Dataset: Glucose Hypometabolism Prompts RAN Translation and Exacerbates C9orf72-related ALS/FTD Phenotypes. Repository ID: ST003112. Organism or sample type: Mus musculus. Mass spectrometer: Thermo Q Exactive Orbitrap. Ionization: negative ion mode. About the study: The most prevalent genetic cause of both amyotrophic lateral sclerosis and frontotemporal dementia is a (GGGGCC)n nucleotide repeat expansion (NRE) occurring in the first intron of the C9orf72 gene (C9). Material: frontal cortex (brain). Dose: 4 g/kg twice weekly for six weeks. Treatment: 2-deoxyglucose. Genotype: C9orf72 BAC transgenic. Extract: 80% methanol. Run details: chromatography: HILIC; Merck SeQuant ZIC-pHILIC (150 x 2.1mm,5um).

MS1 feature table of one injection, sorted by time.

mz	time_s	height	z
395.132	319	2.7e4	-
156.991	320	3.3e5	-
239.140	320	4.8e4	-
170.997	321	1.0e5	-
401.144	321	7.3e4	-
391.142	321	7.1e4	-
719.163	321	4.2e4	-
441.224	321	3.7e4	-
136.054	321	3.3e4	-
202.072	321	2.7e4	-
392.138	322	2.6e5	1
134.089	322	8.5e4	-
125.900	322	6.9e4	-
490.117	322	5.9e4	-
139.007	322	3.9e4	-
227.140	322	3.7e4	-
126.056	322	2.9e4	-
446.069	322	2.7e4	-
151.026	322	2.4e4	-
284.125	322	2.3e4	-
196.061	322	2.2e4	-
223.020	324	1.9e5	-
165.055	324	2.9e4	-
143.991	324	2.8e4	-
262.955	324	2.5e4	-
199.134	324	2.4e4	-
148.040	324	2.4e4	-
163.051	324	2.2e4	-
170.024	325	1.8e5	-
172.021	325	7.9e4	-
263.012	325	4.6e4	-
170.082	325	3.4e4	-
345.015	325	2.7e4	-
157.062	325	2.5e4	-
247.118	325	2.5e4	-
466.051	325	2.5e4	-
452.078	325	2.2e4	-
197.043	326	2.0e5	-
299.006	326	1.5e5	-
232.028	326	1.1e5	-
305.023	326	5.4e4	-
127.076	326	3.4e4	-
273.091	326	2.6e4	-
262.093	326	2.2e4	-
151.007	326	2.1e4	-
246.981	327	7.2e4	-
111.056	327	4.3e4	-
294.993	327	3.8e4	-
448.040	327	3.7e4	-
134.089	327	2.9e4	-
238.994	327	2.7e4	-
124.991	327	2.5e4	-
219.175	328	1.1e5	-
229.039	328	2.9e4	-
192.103	328	2.4e4	-
170.833	330	6.9e4	-
168.836	330	4.4e4	-
218.049	330	4.0e4	-
463.012	330	2.3e4	-
381.009	331	4.4e4	-
172.830	331	3.0e4	-
199.019	331	2.6e4	-
141.022	331	2.5e4	-
197.022	332	6.3e4	-
125.900	332	6.1e4	-
224.041	332	3.7e4	-
123.902	334	1.8e5	-
221.066	334	1.6e5	-
175.097	336	3.3e4	-
328.984	336	2.4e4	-
186.113	337	2.5e4	-
114.936	339	1.1e5	-
181.009	339	7.8e4	-
113.049	340	5.2e4	-
264.145	340	3.6e4	-
119.030	340	3.1e4	-
216.033	341	3.2e4	-
146.028	343	1.4e5	-
340.924	343	2.3e4	-
201.124	343	2.2e4	-
164.058	343	2.2e4	-
176.038	344	2.0e5	-
174.023	344	8.7e4	-
256.996	344	2.6e4	-
119.031	345	3.3e4	-
141.011	345	2.6e4	-
127.040	349	1.2e5	-
251.078	352	4.1e4	-
418.092	352	3.0e4	-
133.050	352	2.7e4	-
420.108	352	2.5e4	-
116.928	354	2.4e5	-
362.987	354	5.6e4	-
134.895	354	4.5e4	-
360.998	355	1.2e5	1
341.039	355	6.2e4	-
243.161	355	4.2e4	-
429.050	355	3.8e4	-
117.929	355	3.2e4	-
227.104	355	3.0e4	-
194.906	357	1.9e5	-
342.987	357	7.6e4	-
454.150	357	4.0e4	-
483.054	357	3.8e4	-
280.036	357	3.4e4	-
531.096	357	3.2e4	-
525.087	357	3.0e4	-
518.144	357	2.5e4	-
145.087	357	2.5e4	-
116.928	358	2.4e5	-
494.121	358	1.6e5	-
407.068	358	1.2e5	1
509.113	358	1.1e5	1
244.059	358	1.0e5	-
591.116	358	8.2e4	-
147.946	358	5.7e4	-
289.067	358	3.8e4	-
301.021	358	3.6e4	-
452.134	358	3.5e4	-
119.030	358	3.5e4	-
269.059	358	3.4e4	-
443.075	358	2.5e4	-
667.103	358	2.4e4	-
775.164	358	2.4e4	-
172.098	358	2.2e4	-
122.025	359	1.9e5	-
200.056	359	1.2e5	-
147.066	359	9.2e4	-
125.900	359	5.3e4	-
401.051	359	5.3e4	-
607.089	359	2.3e4	-
413.167	359	2.2e4	-
425.013	359	2.1e4	-
170.833	360	3.3e5	1
112.999	360	2.6e5	-
168.836	360	2.2e5	-
114.936	360	1.1e5	-
140.035	360	1.0e5	-
174.829	360	7.4e4	-
347.047	360	5.8e4	-
385.086	360	4.7e4	-
435.089	360	3.9e4	-
295.608	360	2.9e4	-
176.826	360	2.7e4	-
132.868	360	2.4e4	-
423.043	362	2.2e4	-
190.965	363	4.4e4	-
343.095	363	3.9e4	-
387.121	363	3.7e4	-
378.061	364	1.5e5	1
135.066	364	6.8e4	-
125.900	364	5.8e4	-
203.997	364	3.6e4	-
180.033	364	3.4e4	-
195.087	366	1.4e5	-
305.099	366	4.5e4	-
397.055	366	4.4e4	-
225.010	366	2.6e4	-
191.073	367	1.1e5	-
483.086	367	4.1e4	-
190.077	367	2.7e4	-
332.128	367	2.3e4	-
245.077	368	7.4e4	-
401.082	368	6.0e4	-
138.056	368	5.4e4	-
187.109	368	3.7e4	-
161.062	368	2.9e4	-
145.025	369	2.3e4	-
152.986	372	1.2e5	-
220.009	372	1.1e5	-
135.072	372	6.9e4	-
134.991	372	3.4e4	-
135.020	372	2.3e4	-
135.025	373	1.3e5	-
135.038	373	6.2e4	-
329.085	373	2.2e4	-
136.028	374	3.4e5	1
171.008	374	1.8e5	-
271.070	374	1.3e5	-
192.990	374	8.0e4	-
391.030	374	4.5e4	-
202.053	374	3.9e4	-
198.027	374	2.4e4	-
194.987	374	2.4e4	-
375.054	376	3.0e5	1
309.025	376	1.0e5	-
369.038	376	7.0e4	-
451.041	376	6.2e4	-
173.005	376	6.1e4	-
457.058	376	5.7e4	1
397.036	376	4.7e4	-
533.075	376	4.6e4	-
346.119	376	4.6e4	-
294.048	376	3.4e4	-
233.008	376	3.2e4	-
609.061	376	2.8e4	-
234.956	376	2.6e4	-
412.970	376	2.6e4	-
527.058	376	2.6e4	-
191.082	377	2.3e5	1
294.993	377	8.2e4	-
451.072	377	3.5e4	-
533.044	377	3.5e4	-
300.041	377	3.3e4	-
315.011	377	3.1e4	-
92.025	377	2.5e4	-
232.999	377	2.3e4	-
135.035	378	1.0e5	-
217.119	378	7.8e4	-
309.047	378	2.5e4	-
192.033	379	2.2e5	1
258.921	379	2.8e4	-
185.045	379	2.3e4	-
119.000	379	2.3e4	-
96.970	381	3.4e5	-
122.025	381	1.7e5	-
98.967	381	1.1e5	-
212.002	381	9.0e4	-
375.023	381	7.0e4	-
157.013	381	5.5e4	-
119.039	381	3.8e4	-
397.005	381	2.3e4	-
119.046	381	2.3e4	-
299.037	382	2.1e5	-
321.019	382	9.1e4	-
336.993	382	2.4e4	-
276.931	383	3.0e4	-
148.906	385	9.8e4	-
170.833	385	7.4e4	-
121.004	385	2.2e4	-
146.908	386	2.1e5	-
168.836	386	5.0e4	-
381.009	387	3.9e4	-
172.830	387	3.8e4	-
178.880	387	2.5e4	-
122.025	389	1.7e5	-
246.981	390	3.6e4	-
204.970	390	2.6e4	-
256.996	391	3.0e4	-
223.020	393	9.3e4	-
181.009	393	5.5e4	-
193.072	393	3.5e4	-
340.924	393	3.1e4	-
133.052	393	2.2e4	-
253.093	394	2.5e5	1
220.065	394	2.2e4	-
187.109	395	5.0e4	-
164.077	395	2.9e4	-
246.074	396	2.1e5	1
147.045	396	1.1e5	-
135.066	396	6.1e4	-
195.087	396	3.5e4	-
167.046	396	3.4e4	-
260.059	396	3.3e4	-
305.023	396	3.1e4	-
322.061	396	3.0e4	-
404.064	396	2.9e4	-
116.043	396	2.3e4	-
328.078	396	2.2e4	-
162.023	398	1.1e5	-
125.900	398	3.7e4	-
213.017	398	3.1e4	-
352.104	398	3.0e4	-
164.986	399	3.2e5	-
158.046	399	1.4e5	-
351.132	399	4.7e4	-
159.030	399	3.9e4	-
263.012	399	2.4e4	-
249.049	399	2.4e4	-
338.037	400	4.9e4	-
119.030	400	3.6e4	-
135.050	400	3.4e4	-
149.057	400	2.9e4	-
119.001	400	2.5e4	-
172.025	400	2.1e4	-
296.617	401	1.1e5	2
594.241	401	4.1e4	-
179.045	401	2.4e4	-
201.088	401	2.2e4	-
338.088	403	3.9e4	-
252.088	403	3.0e4	-
172.061	403	2.7e4	-
122.025	404	1.7e5	1
368.168	404	9.3e4	-
299.006	404	9.2e4	-
119.031	404	3.3e4	-
356.098	404	2.9e4	-
202.108	405	1.5e5	1
262.129	405	1.1e5	-
344.132	405	5.9e4	-
187.061	405	3.2e4	-
222.077	405	2.8e4	-
158.118	406	3.2e5	1
266.085	406	2.5e5	-
130.082	406	7.4e4	-
131.057	406	6.7e4	-
218.139	406	5.6e4	-
130.126	406	4.6e4	-
130.080	406	2.7e4	-
304.104	406	2.6e4	-
203.056	406	2.5e4	-
263.111	408	3.4e5	1
334.184	408	9.9e4	-
203.090	408	8.7e4	-
235.953	408	8.0e4	-
170.833	408	5.7e4	-
137.986	408	5.7e4	-
210.931	408	5.3e4	-
226.075	408	4.4e4	-
171.077	408	2.8e4	-
143.057	408	2.6e4	-
283.164	408	2.5e4	-
322.114	408	2.2e4	-
212.090	409	1.7e5	1
208.934	409	1.2e5	-
175.061	409	5.6e4	-
125.900	409	4.2e4	-
112.922	409	2.9e4	-
288.076	409	2.3e4	-
174.954	409	2.1e4	-
200.002	410	2.5e4	-
122.025	411	1.8e5	-
154.947	411	2.7e4	-
552.192	411	2.5e4	-
325.107	413	6.3e4	-
470.189	413	2.3e4	-
431.079	414	1.0e5	-
215.993	414	5.9e4	-
195.906	415	6.4e4	-
208.029	415	3.8e4	-
363.050	415	2.6e4	-
215.103	416	5.1e4	-
272.883	416	4.7e4	-
99.045	416	2.9e4	-
371.058	416	2.5e4	-
324.039	416	2.3e4	-
306.065	418	2.8e5	1
350.080	418	5.9e4	-
381.060	418	5.0e4	-
267.185	418	3.7e4	-
457.114	418	3.3e4	-
134.895	418	2.6e4	-
425.112	418	2.4e4	-
237.055	418	2.3e4	-
721.142	418	2.2e4	-
192.911	418	2.2e4	-
132.012	419	3.5e5	-
176.093	419	1.1e5	-
267.085	419	9.6e4	-
120.035	419	5.9e4	-
151.007	419	4.4e4	-
507.065	419	3.5e4	-
112.922	419	2.7e4	-
111.020	420	3.1e5	-
180.033	420	1.3e5	-
294.993	420	1.3e5	-
847.198	420	9.4e4	1
543.140	420	5.6e4	-
372.970	420	3.7e4	-
88.012	420	3.3e4	-
715.125	420	2.6e4	-
366.998	420	2.5e4	-
384.152	420	2.4e4	-
281.114	420	2.2e4	-
231.135	420	2.2e4	-
557.136	421	3.7e5	1
268.070	421	2.3e5	-
122.025	421	1.8e5	-
825.217	421	1.2e5	1
98.025	421	1.0e5	-
365.050	421	6.2e4	-
573.109	421	4.2e4	-
293.070	421	2.4e4	-
254.080	423	3.0e5	1
803.234	423	1.5e5	1
425.062	423	9.6e4	-
379.056	423	6.7e4	-
571.131	423	3.8e4	-
112.971	423	2.5e4	-
185.012	423	2.4e4	-
325.032	423	2.4e4	-
322.077	424	2.8e5	1
133.050	424	1.3e5	-
181.050	424	1.1e5	-
494.170	424	8.5e4	-
330.085	424	7.9e4	-
445.199	424	6.7e4	-
321.080	424	6.7e4	-
318.028	424	5.6e4	-
244.100	424	4.3e4	-
478.161	424	3.9e4	-
754.264	424	3.7e4	-
284.992	424	3.6e4	-
841.185	424	3.5e4	-
137.061	424	3.0e4	-
168.066	424	2.9e4	-
109.029	424	2.8e4	-
412.135	424	2.4e4	-
493.173	424	2.4e4	-
655.112	424	2.2e4	-
